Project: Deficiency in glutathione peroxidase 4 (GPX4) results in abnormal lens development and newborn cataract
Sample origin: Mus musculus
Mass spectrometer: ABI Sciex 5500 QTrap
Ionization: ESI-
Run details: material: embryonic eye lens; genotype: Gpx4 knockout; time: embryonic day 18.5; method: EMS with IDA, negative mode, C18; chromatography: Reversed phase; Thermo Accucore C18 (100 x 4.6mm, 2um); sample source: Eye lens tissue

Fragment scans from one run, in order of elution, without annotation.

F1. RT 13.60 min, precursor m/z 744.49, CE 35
152.34:148 254.77:613 280.61:999 282.60:136

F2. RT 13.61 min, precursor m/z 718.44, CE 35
166.97:80 223.70:36 254.55:999 255.65:27 282.48:40 375.58:22 479.66:164 698.64:36 718.06:173

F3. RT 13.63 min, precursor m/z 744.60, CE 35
254.61:311 280.74:999 281.39:169 282.72:156 449.43:39

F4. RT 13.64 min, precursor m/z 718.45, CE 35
254.72:999 404.47:30 474.43:101 718.18:25

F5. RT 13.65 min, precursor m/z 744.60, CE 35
254.60:999 280.75:825 281.78:674 282.12:70 436.98:23 454.41:174 480.00:105

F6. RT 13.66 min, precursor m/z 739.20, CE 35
304.68:692 342.08:327 350.54:269 420.64:480 452.03:577 454.56:307 474.24:288 482.64:288 532.88:288 554.57:480 558.48:307 578.59:288 598.48:557 738.81:999

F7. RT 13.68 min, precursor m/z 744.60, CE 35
254.71:285 280.62:999 282.68:124 447.69:76 480.57:29 524.61:29

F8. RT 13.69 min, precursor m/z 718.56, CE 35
254.61:999 312.23:61 348.48:27 354.34:34 368.79:20 390.21:20 410.79:20 529.60:34

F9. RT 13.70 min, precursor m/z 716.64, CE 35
254.52:446 254.99:415 280.55:999 384.12:69 412.41:61 432.27:146 434.59:46 451.58:146 452.63:300 459.66:215 572.69:69 636.61:169 676.56:161 716.32:799

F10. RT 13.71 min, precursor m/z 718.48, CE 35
254.66:999 451.79:21 479.75:80 718.19:142

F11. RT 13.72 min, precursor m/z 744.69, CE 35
254.54:387 280.59:999 282.48:28 396.41:211 460.46:84 461.64:28 479.57:112 480.02:197 500.54:84 506.00:98 520.54:141 538.56:28 560.66:42

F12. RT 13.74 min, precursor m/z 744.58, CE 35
254.60:630 280.53:999 392.27:202 530.46:24 724.76:59

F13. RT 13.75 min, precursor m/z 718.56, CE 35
254.55:999 255.52:60 338.20:60 428.47:33 454.41:82 479.93:137 534.42:33 718.80:110

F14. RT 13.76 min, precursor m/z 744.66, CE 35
252.66:22 254.55:797 280.48:999 281.82:22 282.57:67 283.17:112 314.65:67 378.17:67

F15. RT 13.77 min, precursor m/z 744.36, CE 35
254.54:684 255.36:72 280.72:999 282.50:225 308.52:90 360.17:54 384.48:81 479.74:342 505.65:27 590.71:54 603.74:72 724.85:99 744.09:180

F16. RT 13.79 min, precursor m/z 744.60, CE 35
242.94:46 254.62:459 255.24:46 280.66:999 281.60:253 282.65:551 368.51:276 422.62:57 479.58:126 505.78:115

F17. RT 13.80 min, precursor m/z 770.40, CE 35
254.68:845 280.59:423 308.60:461 445.35:58 479.67:58 496.66:96 505.80:192 724.29:58 770.34:999

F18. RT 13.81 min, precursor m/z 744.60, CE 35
254.64:999 257.40:21 280.42:379 280.78:929 281.48:176 282.59:288 308.76:128 432.25:48 436.36:27 479.67:427 494.52:43 505.74:21 580.68:43 584.65:37

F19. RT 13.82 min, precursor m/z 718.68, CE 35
254.59:999 340.41:38 388.19:38 450.14:27 454.56:97 470.72:27 479.64:38 534.57:59 538.27:54 558.48:97 600.66:21 614.58:21 718.47:473

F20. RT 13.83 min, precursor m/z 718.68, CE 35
254.67:999 329.65:40 356.45:35 406.18:80 419.46:50 424.29:70 452.42:150 479.72:110 514.65:80 528.61:65 534.53:40 578.67:110 594.65:50 614.64:40

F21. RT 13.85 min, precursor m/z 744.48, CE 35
254.70:999 280.70:276 328.21:103 358.38:34 400.50:276 448.11:52 470.48:86

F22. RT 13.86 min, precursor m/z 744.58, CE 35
166.34:74 254.69:999 280.54:906 282.06:37 282.69:148 308.52:74 326.46:37 478.38:74 518.58:37 644.46:37

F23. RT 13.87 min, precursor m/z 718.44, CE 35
254.61:999 280.63:21 282.31:21 442.54:46 468.12:38 479.75:72 550.76:30 554.52:25 573.15:21 698.78:21 718.21:152

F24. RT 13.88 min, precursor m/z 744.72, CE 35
254.58:295 280.53:999 281.70:58 282.71:208 325.25:58 392.20:191 394.56:23 452.34:23 461.54:29 479.80:92 505.85:46 506.34:23 584.67:35 724.50:139

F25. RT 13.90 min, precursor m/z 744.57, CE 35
254.53:999 280.61:757 281.70:62 282.73:336 388.70:94 433.86:31 479.82:312 505.70:39 644.85:62 664.66:31 744.41:172

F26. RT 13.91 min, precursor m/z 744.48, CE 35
252.51:20 254.73:584 280.63:999 479.94:136 505.81:163 744.14:95

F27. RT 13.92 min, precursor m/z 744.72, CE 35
254.51:341 280.55:999 282.49:263 382.44:93 392.37:46 452.52:62 470.29:62 476.45:46 479.86:271 484.37:46 489.38:46 505.70:46 624.73:62 744.41:341

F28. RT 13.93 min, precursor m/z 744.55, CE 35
254.72:442 280.58:999 281.57:82 282.02:150 282.74:177 459.51:54 479.74:75 480.67:41 617.28:27 744.23:197

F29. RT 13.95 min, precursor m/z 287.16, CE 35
116.13:510 132.46:935 154.45:383 162.66:446 182.38:489 198.50:234 200.61:255 202.42:191 212.62:85 216.25:510 226.27:680 240.56:702 266.17:999 270.84:255

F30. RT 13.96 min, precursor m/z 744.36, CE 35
167.61:52 254.59:900 280.60:999 282.00:122 282.55:116 308.76:70 349.54:23 420.33:35 428.40:23 479.66:163 505.65:58 580.51:70 744.14:418

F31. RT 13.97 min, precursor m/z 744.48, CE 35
254.65:563 280.66:999 282.51:247 327.52:24 352.33:29 459.77:39 461.78:49 466.59:34 479.64:136 506.16:73 604.63:34 744.25:97

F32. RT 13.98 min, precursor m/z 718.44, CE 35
254.69:999 343.58:27 365.28:136 389.54:23 456.29:54 466.55:131 479.70:108 558.77:45 618.72:63 718.39:36

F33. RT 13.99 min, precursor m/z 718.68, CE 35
254.60:999 390.43:49 398.40:37 408.26:49 414.30:34 426.29:29 445.35:22 474.36:25 479.68:179 490.59:29 510.41:29 574.56:44 590.74:27 718.65:83

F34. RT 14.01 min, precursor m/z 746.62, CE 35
254.54:999 255.63:490 280.65:215 282.40:431 282.85:235 283.15:392 356.46:235 402.38:646 420.58:196 427.50:313 453.44:215 527.30:196 542.52:235 686.72:235

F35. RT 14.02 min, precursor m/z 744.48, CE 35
254.67:902 255.40:24 280.61:999 282.66:65 410.37:57 476.46:81 479.87:154 744.33:325

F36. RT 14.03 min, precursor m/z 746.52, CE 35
254.52:999 280.62:252 282.61:568 312.67:158 428.33:168 430.37:547 438.58:95 440.38:189 454.25:126 462.40:116 468.46:105 502.51:95 512.45:126 746.34:189

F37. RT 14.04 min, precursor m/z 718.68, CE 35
254.65:999 257.28:38 302.67:63 370.29:59 372.49:50 408.46:84 414.31:118 424.32:42 426.39:50 459.41:42 492.64:130 500.67:71 612.65:42 678.66:50

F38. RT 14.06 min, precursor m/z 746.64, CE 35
254.57:999 255.77:126 282.50:223 354.36:116 366.66:155 376.50:116 396.24:291 398.32:184 410.50:107 412.51:136 452.51:262 480.42:116 502.46:194 522.53:97

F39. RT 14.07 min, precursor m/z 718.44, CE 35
254.58:999 414.33:36 447.48:27 461.57:36 479.73:79 517.35:24 532.56:24 534.46:27 554.48:30 638.55:27 718.20:276

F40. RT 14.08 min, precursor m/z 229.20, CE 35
112.32:294 124.44:157 130.44:157 140.21:215 142.36:157 160.32:411 165.24:157 166.47:451 180.42:705 184.56:411 188.32:999 200.58:215 208.44:784 210.66:568

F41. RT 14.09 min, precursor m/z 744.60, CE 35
254.56:483 280.60:999 281.36:54 366.55:64 448.49:86 454.52:54 479.61:258 500.59:64 505.72:161 512.45:64 520.46:64 604.74:64 613.86:107 744.89:107

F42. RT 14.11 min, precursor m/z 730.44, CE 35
254.62:959 255.29:173 280.58:67 402.68:67 404.57:80 458.49:40 465.78:120 473.71:999 491.76:946 542.64:80 582.69:80 604.66:67 650.61:40 730.18:679

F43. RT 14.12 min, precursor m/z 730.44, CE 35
136.79:163 254.65:999 280.93:350 388.56:56 402.72:303 460.90:107 465.74:131 470.48:65 473.95:154 491.78:845 506.37:56 542.28:84 586.78:56 730.21:406

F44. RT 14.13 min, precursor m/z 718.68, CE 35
254.59:999 255.55:50 300.42:52 356.50:64 380.45:36 390.40:28 448.32:44 461.74:48 465.76:28 479.83:157 494.56:34 514.44:42 538.59:30 718.35:239

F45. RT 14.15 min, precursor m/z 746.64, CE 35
254.52:919 280.69:317 282.43:412 282.77:222 324.72:238 326.72:222 478.20:238 482.54:254 507.91:349 529.35:904 582.76:222 626.44:222 646.62:380 746.26:999

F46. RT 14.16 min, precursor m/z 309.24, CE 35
136.68:121 162.72:169 180.36:177 204.40:999 208.22:153 220.26:234 222.24:314 224.50:290 225.18:105 229.21:161 244.35:177 248.49:153 268.46:451 288.49:491

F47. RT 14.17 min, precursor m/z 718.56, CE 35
253.54:30 254.65:999 281.52:73 328.35:24 374.40:24 388.34:61 394.22:30 479.80:118 494.43:27 514.42:70 518.58:54 698.50:30 718.24:127 718.80:42

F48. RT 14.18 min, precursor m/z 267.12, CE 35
130.32:419 150.24:481 162.28:654 164.48:284 182.30:160 182.88:197 186.10:321 198.37:999 202.61:210 206.36:986 220.32:259 222.42:370 226.32:678 246.49:616

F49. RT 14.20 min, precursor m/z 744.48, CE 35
167.30:80 254.64:999 280.65:539 281.14:340 281.82:60 282.30:80 309.03:60 428.49:60 500.62:80 522.45:60

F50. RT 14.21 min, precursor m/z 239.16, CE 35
122.40:158 132.28:138 154.42:999 166.64:277 170.37:331 174.39:158 178.23:381 190.39:237 194.51:910 196.17:885 197.02:99 198.26:203 218.31:232 218.85:129

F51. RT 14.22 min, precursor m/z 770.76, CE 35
280.83:559 306.78:559 342.28:226 394.52:186 454.92:240 458.47:160 471.55:160 540.48:240 546.42:200 570.60:200 602.76:240 711.00:200 750.90:173 770.53:999

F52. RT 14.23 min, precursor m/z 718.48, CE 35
254.58:999 255.36:61 280.56:40 378.40:56 437.53:40 457.59:76 468.26:101 474.57:40 479.85:383 538.66:45 553.44:76 554.49:56 570.62:61 718.23:323

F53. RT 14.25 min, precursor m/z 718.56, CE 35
254.62:999 374.63:53 420.26:34 468.41:46 477.63:57 479.80:114 480.39:61 486.26:38 534.54:144 578.44:91 658.72:38 698.88:194 718.24:57 718.74:34

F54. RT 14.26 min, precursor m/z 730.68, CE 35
254.38:493 281.55:120 334.34:160 396.65:133 402.60:240 446.49:400 452.42:186 466.42:360 473.73:426 474.69:240 491.74:999 566.62:133 710.76:173 730.47:693

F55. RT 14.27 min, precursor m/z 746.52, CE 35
254.64:999 280.56:88 282.60:235 306.61:245 356.40:54 376.21:54 402.49:88 422.29:117 456.55:147 459.58:108 462.36:73 507.90:117 514.63:113 538.20:103

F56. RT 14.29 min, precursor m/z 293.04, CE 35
162.36:61 167.04:52 178.53:52 191.47:191 192.49:999 193.37:55 220.42:495 224.49:58 232.42:55 235.47:545 244.18:61 248.64:577 252.46:156 272.38:130

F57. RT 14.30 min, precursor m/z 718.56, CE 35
253.82:33 254.68:999 255.51:33 334.65:30 356.06:40 414.65:33 434.32:30 450.71:46 479.29:53 479.87:93 574.34:89 638.55:40 658.59:30 718.77:205

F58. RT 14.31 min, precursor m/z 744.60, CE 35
254.76:999 280.50:747 281.32:131 282.33:290 282.78:65 340.22:84 469.42:93 479.74:420 500.64:168 538.68:159 558.72:112 602.52:252 640.60:131 744.33:598

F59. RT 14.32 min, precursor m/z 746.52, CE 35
254.14:72 254.55:999 280.43:333 282.35:666 310.55:203 316.53:130 406.49:101 468.40:116 480.41:275 502.29:101 507.79:391 512.53:87 522.59:319 746.22:478

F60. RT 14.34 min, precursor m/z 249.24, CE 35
112.44:117 116.30:258 154.20:235 164.20:329 176.52:188 180.16:305 184.34:200 188.39:999 191.37:176 204.47:728 208.37:611 220.27:270 228.33:857 249.54:294

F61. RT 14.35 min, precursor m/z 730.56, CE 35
254.50:622 280.35:96 402.64:178 465.77:140 473.91:123 491.84:999 504.45:68 506.33:106 550.51:86 586.51:68 630.66:123 650.61:68 670.75:86 730.27:318

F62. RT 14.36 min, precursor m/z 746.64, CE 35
254.75:730 282.58:884 302.43:346 340.23:115 352.35:307 354.72:577 372.57:115 388.66:307 413.78:154 434.47:230 448.51:461 472.45:500 482.76:307 520.33:999

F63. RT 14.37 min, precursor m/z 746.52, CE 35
254.60:999 282.59:535 310.61:71 327.60:107 339.21:71 348.40:95 376.47:262 408.47:95 434.37:83 462.36:202 478.44:107 479.44:178 498.47:119 502.43:119

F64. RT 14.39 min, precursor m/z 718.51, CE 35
254.58:999 255.71:63 354.50:189 362.52:74 384.72:95 390.57:74 396.34:42 399.38:53 420.51:84 445.47:74 476.40:84 480.45:32 598.44:84 698.56:210

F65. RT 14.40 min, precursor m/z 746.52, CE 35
254.59:999 282.49:500 310.51:100 327.29:50 369.69:67 470.47:50 480.68:67 481.68:75 496.65:67 507.92:317 540.27:183 566.72:125 622.56:67 746.33:508

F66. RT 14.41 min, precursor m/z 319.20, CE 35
152.24:73 156.49:77 166.24:73 170.26:99 194.37:162 214.46:255 218.36:97 230.65:71 234.39:127 238.29:91 250.39:93 258.36:144 278.42:297 298.26:999

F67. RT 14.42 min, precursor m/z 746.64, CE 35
254.50:999 280.54:105 282.14:66 282.76:289 378.21:79 384.24:118 433.35:105 451.80:177 478.44:118 507.85:131 522.50:79 540.38:99 542.62:171 626.76:177

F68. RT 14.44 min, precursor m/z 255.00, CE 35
128.56:165 150.25:194 158.29:155 162.27:107 166.34:184 170.27:999 174.35:378 186.42:233 190.30:184 194.37:649 206.17:155 214.31:630 215.49:145 234.26:213

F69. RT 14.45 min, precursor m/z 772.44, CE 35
254.66:45 280.65:686 281.36:48 282.48:200 283.38:42 308.73:999 309.64:97 310.01:39 312.47:45 356.88:106 498.52:45 507.82:268 752.79:58 772.26:754

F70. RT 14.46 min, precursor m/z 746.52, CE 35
254.71:999 280.68:41 281.61:46 282.62:420 283.64:108 404.38:179 418.20:46 428.56:72 447.68:102 461.93:113 472.50:61 502.44:108 507.74:77 746.23:200

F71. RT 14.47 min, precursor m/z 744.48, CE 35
254.45:462 280.39:314 280.78:999 282.51:55 334.41:148 387.54:37 394.26:37 432.45:111 457.38:74 500.35:166

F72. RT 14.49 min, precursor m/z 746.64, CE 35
254.69:999 281.73:182 282.51:386 360.78:272 408.26:182 418.56:204 428.33:227 472.77:159 508.01:250 542.60:227 578.40:749 582.51:159 600.70:182 746.29:659

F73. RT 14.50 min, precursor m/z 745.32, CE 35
254.57:590 280.46:171 281.76:409 312.51:171 348.67:276 434.55:143 475.32:143 479.56:266 576.61:295 598.46:323 624.58:428 644.74:143 684.78:181 745.06:999

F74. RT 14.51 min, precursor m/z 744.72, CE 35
254.69:726 280.59:999 282.52:104 283.08:182 390.48:117 396.27:143 400.35:104 414.09:97 452.20:214 460.57:91 479.70:279 505.66:234 684.49:130 744.61:363

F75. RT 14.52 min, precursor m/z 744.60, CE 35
254.65:347 280.56:999 282.66:124 394.29:58 416.54:41 418.63:50 456.72:99 479.43:58 490.53:91 506.16:66 534.51:66 641.28:99 644.56:165 684.75:124

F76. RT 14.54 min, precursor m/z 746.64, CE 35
254.65:999 282.62:462 284.02:56 338.99:84 424.43:65 426.26:56 448.26:42 462.00:93 468.24:93 482.42:93 507.87:177 562.68:42 646.47:47 746.61:373

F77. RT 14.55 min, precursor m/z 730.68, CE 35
254.31:407 328.50:314 352.35:407 360.47:370 366.70:666 378.43:222 386.52:296 402.72:999 412.42:185 450.38:185 466.32:555 491.44:666 506.64:278 670.34:333

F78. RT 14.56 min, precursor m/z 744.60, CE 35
254.51:307 280.56:999 281.29:51 281.75:186 282.45:112 340.80:84 378.10:70 388.44:153 400.29:93 442.29:70 474.46:56 479.78:232 560.52:56 744.24:228

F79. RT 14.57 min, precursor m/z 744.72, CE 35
254.44:457 280.53:999 281.86:67 282.50:81 301.65:71 362.52:38 436.46:176 454.49:90 479.52:247 480.37:33 512.64:100 518.31:38 560.52:52 578.88:100

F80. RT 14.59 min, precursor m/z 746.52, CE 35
253.78:151 254.63:999 280.58:64 281.52:93 282.41:52 378.36:70 444.43:58 452.64:52 480.71:261 489.60:192 507.83:337 562.58:70 602.73:58 746.27:290

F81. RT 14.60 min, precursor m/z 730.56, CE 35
254.62:999 280.14:152 402.65:314 444.38:257 447.54:209 473.89:304 491.81:875 506.40:133 564.58:238 670.68:152 690.61:247 710.85:285 730.34:219 730.77:323

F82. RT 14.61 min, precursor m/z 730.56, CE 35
254.62:999 310.44:71 324.48:81 364.44:242 402.64:202 410.22:81 446.51:108 450.29:81 465.63:84 473.78:215 491.77:683 630.81:64 710.67:87 730.39:380

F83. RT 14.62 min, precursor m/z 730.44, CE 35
254.54:999 280.64:102 370.56:60 392.52:69 402.68:500 445.52:65 473.85:254 491.77:712 506.47:116 610.60:69 650.46:88 670.73:65 690.48:97 730.32:708

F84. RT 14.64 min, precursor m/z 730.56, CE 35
254.61:491 280.63:64 402.68:220 420.41:61 473.88:476 486.51:73 491.81:999 516.43:83 526.69:73 570.48:86 630.69:67 670.74:150 730.24:303 730.79:121

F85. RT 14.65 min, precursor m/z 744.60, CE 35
254.61:732 280.54:999 282.71:178 412.39:59 424.43:69 468.45:109 480.48:79 490.62:178 498.39:69 505.71:89 580.48:662 584.52:79 724.50:178 744.26:563

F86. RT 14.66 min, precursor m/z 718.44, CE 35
254.64:999 255.59:109 347.44:40 462.00:45 479.67:90 486.57:45 517.48:70 532.49:35 537.26:60 618.48:60 678.84:60 718.04:398

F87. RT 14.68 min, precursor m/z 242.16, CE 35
116.32:26 132.41:31 133.55:46 137.28:51 152.36:51 156.43:31 180.57:999 182.69:26 183.46:77 197.28:61 201.55:105 221.61:56 223.21:46 224.52:61

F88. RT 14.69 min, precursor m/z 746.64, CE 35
254.77:999 280.50:96 282.47:544 356.67:90 426.46:60 454.48:60 456.46:84 460.52:84 478.48:84 482.42:66 496.53:90 508.08:144 666.66:90 746.42:389

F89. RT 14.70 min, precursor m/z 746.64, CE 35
254.64:999 255.54:88 282.59:405 350.52:101 352.63:81 384.24:142 412.56:142 435.78:67 442.86:108 480.76:95 482.56:67 508.01:95 686.52:101 746.79:121

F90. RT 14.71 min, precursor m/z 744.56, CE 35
254.48:403 280.68:999 281.74:25 282.70:138 400.56:46 418.51:31 428.52:61 436.41:41 477.84:46 479.65:311 698.62:51 724.90:46 744.17:250 744.71:184

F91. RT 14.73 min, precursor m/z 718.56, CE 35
254.60:999 386.61:58 426.42:54 450.34:47 474.38:43 479.83:103 494.44:76 520.56:68 534.60:49 598.59:56 618.62:47 678.68:54 698.58:76 718.42:379
